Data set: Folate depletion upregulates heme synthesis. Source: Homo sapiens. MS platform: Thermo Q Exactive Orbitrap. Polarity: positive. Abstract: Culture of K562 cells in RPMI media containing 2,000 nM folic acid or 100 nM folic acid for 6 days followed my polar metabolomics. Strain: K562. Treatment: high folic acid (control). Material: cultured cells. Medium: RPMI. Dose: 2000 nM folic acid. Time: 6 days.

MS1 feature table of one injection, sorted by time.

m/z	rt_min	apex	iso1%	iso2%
187.024	10.28	2.0e5	-	-
251.000	10.28	1.6e5	-	-
86.060	10.28	1.6e5	-	-
88.076	10.28	1.5e5	-	-
113.024	10.28	1.4e5	-	-
111.008	10.28	1.1e5	-	-
233.066	10.31	4.7e5	-	-
215.055	10.31	4.3e5	-	-
155.045	10.31	4.3e5	-	-
184.139	10.31	3.1e5	-	-
104.135	10.31	2.8e5	-	-
868.138	10.31	2.5e5	-	-
652.053	10.31	2.3e5	-	-
478.106	10.31	2.0e5	-	-
104.095	10.31	1.6e5	-	-
144.982	10.31	1.5e5	-	-
184.045	10.31	1.5e5	-	-
182.085	10.31	1.5e5	-	-
208.082	10.31	1.3e5	-	-
315.119	10.31	1.3e5	-	-
400.148	10.31	1.3e5	-	-
663.454	10.31	1.2e5	-	-
104.115	10.31	1.1e5	-	-
356.130	10.31	1.0e5	-	-
127.050	10.35	1.7e5	-	-
158.154	10.35	1.7e5	-	-
200.103	10.35	1.5e5	-	-
346.048	10.35	1.5e5	-	-
139.123	10.35	9.3e4	-	-
349.055	10.39	4.9e5	-	-
173.056	10.39	4.1e5	-	-
188.053	10.39	3.7e5	-	-
492.009	10.39	2.9e5	-	-
137.046	10.39	2.8e5	-	-
235.093	10.39	2.6e5	-	-
186.040	10.39	2.5e5	-	-
110.071	10.39	2.5e5	-	-
411.067	10.39	1.4e5	-	-
433.331	10.39	1.3e5	-	-
222.029	10.39	1.2e5	-	-
214.181	10.39	1.1e5	-	-
266.109	10.39	1.1e5	-	-
191.067	10.42	1.1e6	-	-
330.073	10.42	8.1e5	16	-
234.077	10.42	6.0e5	-	-
263.013	10.42	5.6e5	-	-
123.041	10.42	3.5e5	-	-
187.072	10.42	2.6e5	-	-
231.027	10.42	2.4e5	-	-
192.087	10.42	2.2e5	-	-
347.168	10.42	1.8e5	-	-
104.136	10.42	1.2e5	-	-
278.987	10.42	1.1e5	-	-
263.088	10.42	9.8e4	-	-
284.085	10.42	9.3e4	-	-
214.099	10.42	9.1e4	-	-
144.048	10.46	1.2e6	-	-
213.048	10.46	1.2e6	7	-
131.118	10.46	1.2e6	-	-
129.139	10.46	9.6e5	-	-
72.081	10.46	5.7e5	-	-
104.111	10.46	4.3e5	-	-
89.107	10.46	3.5e5	-	-
215.223	10.46	3.0e5	-	-
229.022	10.46	2.7e5	-	-
175.072	10.46	2.6e5	-	-
236.124	10.46	2.0e5	-	-
250.051	10.46	1.9e5	-	-
303.178	10.46	1.5e5	-	-
203.223	10.46	1.4e5	-	-
185.092	10.46	1.1e5	-	-
112.112	10.49	3.2e5	-	-
293.085	10.49	3.1e5	-	-
232.141	10.49	3.0e5	-	-
252.048	10.49	1.5e5	-	-
712.080	10.49	1.5e5	-	-
318.080	10.49	1.2e5	-	-
156.029	10.49	9.7e4	-	-
117.070	10.49	9.1e4	-	-
142.027	10.53	3.9e5	-	-
158.165	10.53	2.5e5	-	-
253.008	10.53	2.1e5	-	-
267.118	10.53	9.2e4	-	-
114.092	10.57	6.6e5	-	-
161.056	10.57	2.4e5	-	-
307.077	10.57	2.3e5	-	-
97.029	10.57	1.6e5	-	-
212.056	10.57	1.0e5	-	-
262.103	10.60	3.5e5	-	-
221.077	10.60	3.3e5	-	-
268.103	10.60	2.6e5	-	-
201.051	10.60	2.6e5	-	-
207.062	10.60	1.9e5	-	-
319.161	10.60	1.5e5	-	-
351.140	10.60	1.5e5	-	-
202.035	10.60	1.3e5	-	-
270.070	10.60	9.6e4	-	-
130.159	10.60	9.5e4	-	-
283.019	10.64	1.0e6	-	-
285.072	10.64	4.9e5	-	-
288.071	10.64	3.0e5	-	-
296.098	10.64	2.9e5	-	-
145.050	10.64	2.5e5	-	-
275.087	10.64	2.4e5	-	-
209.059	10.64	2.1e5	-	-
823.763	10.64	2.1e5	-	-
305.001	10.64	1.4e5	-	-
220.082	10.64	1.4e5	-	-
278.087	10.64	1.4e5	-	-
260.053	10.64	1.3e5	-	-
328.064	10.64	1.2e5	-	-
239.070	10.64	1.2e5	-	-
306.082	10.64	9.4e4	-	-
618.074	10.68	1.0e6	-	-
177.051	10.68	8.1e5	-	-
390.103	10.68	6.3e5	-	-
618.199	10.68	6.2e5	-	-
712.150	10.68	3.1e5	-	-
244.045	10.68	2.9e5	-	-
504.966	10.68	2.4e5	34	-
482.997	10.68	2.3e5	-	-
705.797	10.68	2.2e5	-	-
128.034	10.68	1.9e5	-	-
116.034	10.68	1.4e5	-	-
227.055	10.68	1.2e5	-	-
176.962	10.68	1.1e5	-	-
150.998	10.68	1.1e5	-	-
285.024	10.68	9.8e4	-	-
372.104	10.71	5.6e5	-	-
357.056	10.71	3.9e5	-	-
109.029	10.71	2.7e5	-	-
284.197	10.71	1.6e5	-	-
315.034	10.71	1.6e5	-	-
500.024	10.71	1.5e5	-	-
142.948	10.71	1.2e5	-	-
109.076	10.71	9.6e4	-	-
362.072	10.75	7.1e5	15	-
245.057	10.75	3.3e5	-	-
617.698	10.75	2.7e5	-	-
290.146	10.75	1.8e5	-	-
257.077	10.75	1.5e5	-	-
452.134	10.75	1.2e5	-	-
214.180	10.75	9.4e4	-	-
367.027	10.78	5.9e5	-	-
184.065	10.78	5.5e5	-	-
248.088	10.78	4.8e5	-	-
392.094	10.78	4.2e5	-	-
613.160	10.78	3.7e5	25	-
712.079	10.78	3.0e5	-	-
134.027	10.78	2.4e5	-	-
233.113	10.78	2.2e5	-	-
823.428	10.78	2.0e5	-	-
291.011	10.78	1.5e5	-	-
317.048	10.78	1.2e5	-	-
166.064	10.78	9.6e4	-	-
536.166	10.78	9.4e4	-	-
244.079	10.82	1.3e6	-	-
171.113	10.82	1.1e6	-	-
273.037	10.82	9.7e5	-	-
243.027	10.82	8.9e5	-	-
228.050	10.82	8.8e5	11	-
360.140	10.82	5.5e5	-	-
276.071	10.82	5.3e5	-	-
179.049	10.82	4.6e5	-	-
705.941	10.82	4.0e5	-	-
345.045	10.82	3.2e5	-	-
437.134	10.82	3.1e5	-	-
261.037	10.82	3.0e5	-	-
620.324	10.82	2.6e5	-	-
313.030	10.82	2.4e5	-	-
195.038	10.82	2.1e5	-	-
169.024	10.82	1.7e5	-	-
304.161	10.82	1.2e5	-	-
261.121	10.82	1.2e5	-	-
263.088	10.82	1.1e5	-	-
184.060	10.82	1.1e5	-	-
305.098	10.82	9.3e4	-	-
336.104	10.86	9.6e5	26	-
303.082	10.86	6.5e5	-	-
618.324	10.86	5.5e5	-	-
447.068	10.86	4.7e5	-	-
706.370	10.86	4.7e5	-	-
324.059	10.86	4.4e5	-	-
394.091	10.86	4.1e5	-	-
335.096	10.86	3.3e5	-	-
187.035	10.86	2.9e5	-	-
247.048	10.86	2.8e5	-	-
618.450	10.86	2.6e5	-	-
410.123	10.86	2.3e5	-	-
274.056	10.86	2.2e5	-	-
380.112	10.86	2.2e5	-	-
823.597	10.86	2.2e5	-	-
392.596	10.86	2.1e5	-	-
184.085	10.86	1.9e5	-	-
133.061	10.86	1.9e5	-	-
225.016	10.86	1.8e5	-	-
761.588	10.86	1.6e5	-	-
291.082	10.86	1.5e5	-	-
725.926	10.86	1.5e5	-	-
618.576	10.86	1.5e5	-	-
